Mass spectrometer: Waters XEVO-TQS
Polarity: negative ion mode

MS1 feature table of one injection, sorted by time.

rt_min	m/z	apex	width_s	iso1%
13.55	174.709	2.5e6	18	-
13.55	576.276	2.0e6	34	-
13.55	326.754	2.0e6	47	-
13.55	336.932	1.8e6	45	-
13.59	218.051	3.5e6	26	-
13.59	267.089	2.5e6	24	-
13.59	298.906	2.4e6	61	-
13.63	175.093	1.8e6	11	-
13.68	312.478	3.5e6	16	-
13.68	327.202	2.6e6	32	-
13.68	340.325	1.7e6	21	-
13.72	298.778	2.7e6	63	-
13.72	298.522	2.5e6	16	-
13.72	269.202	2.2e6	16	-
13.77	479.491	2.6e6	24	-
13.81	156.911	3.3e6	40	-
13.81	174.965	2.6e6	58	-
13.81	134.887	2.3e6	26	-
13.81	169.907	2.1e6	13	-
13.85	160.944	2.2e6	34	-
13.85	632.284	2.0e6	21	-
13.85	146.539	2.0e6	32	-
13.90	298.650	2.9e6	21	-
13.90	326.946	2.3e6	21	-
13.90	312.798	2.0e6	24	-
13.94	146.603	2.2e6	37	-
13.94	326.626	2.2e6	21	-
13.94	202.878	2.0e6	16	-
13.94	256.655	1.6e6	26	-
13.98	221.828	2.7e6	40	-
13.98	326.561	2.5e6	29	-
13.98	180.087	2.5e6	58	-
13.98	337.252	2.4e6	37	-
13.98	281.109	2.2e6	26	-
13.98	174.837	1.9e6	32	-
14.03	451.646	2.4e6	29	-
14.03	169.587	2.3e6	61	-
14.03	281.173	2.1e6	40	-
14.07	179.895	2.8e6	108	-
14.07	218.115	2.6e6	24	-
14.07	169.843	2.4e6	34	-
14.07	221.444	2.3e6	11	-
14.07	253.197	2.2e6	32	-
14.07	175.029	1.9e6	29	-
14.07	297.562	1.8e6	26	-
14.07	127.845	1.7e6	26	-
14.12	169.971	3.5e6	66	-
14.12	312.606	2.8e6	29	-
14.12	451.518	2.4e6	29	-
14.12	179.767	2.2e6	34	-
14.12	169.523	2.2e6	21	-
14.12	280.789	2.1e6	18	-
14.12	160.688	1.9e6	34	-
14.16	339.749	3.8e6	45	-
14.16	169.907	2.9e6	32	-
14.16	217.731	2.2e6	37	-
14.20	364.971	3.1e6	21	-
14.20	327.074	2.7e6	66	-
14.20	313.054	2.5e6	21	-
14.20	207.936	2.3e6	13	-
14.20	169.651	2.3e6	53	-
14.25	225.541	3.4e6	29	-
14.25	311.838	2.9e6	71	-
14.25	158.832	1.9e6	24	-
14.29	203.262	3.1e6	50	-
14.29	281.301	2.8e6	37	-
14.29	327.138	2.4e6	18	-
14.29	175.093	2.3e6	29	-
14.29	216.258	2.1e6	24	-
14.34	201.342	4.3e6	18	-
14.34	312.542	3.0e6	55	-
14.34	298.458	2.4e6	66	-
14.34	312.926	2.1e6	21	-
14.34	169.779	1.8e6	24	-
14.38	479.363	2.9e6	34	-
14.38	222.020	2.3e6	18	-
14.47	217.923	2.7e6	24	-
14.47	227.270	2.5e6	26	-
14.51	312.862	2.5e6	24	-
14.60	340.325	3.3e6	53	-
14.60	299.290	2.8e6	32	-
14.60	312.990	2.8e6	66	-
14.60	268.882	2.6e6	18	-
14.60	298.522	2.1e6	29	-
14.60	268.690	1.7e6	21	-
14.64	147.051	3.5e6	29	-
14.64	298.394	2.4e6	26	-
14.64	150.445	1.9e6	13	-
14.69	298.970	4.1e6	42	-
14.69	296.474	2.9e6	24	-
14.69	178.422	2.4e6	18	-
14.73	213.185	3.2e6	29	-
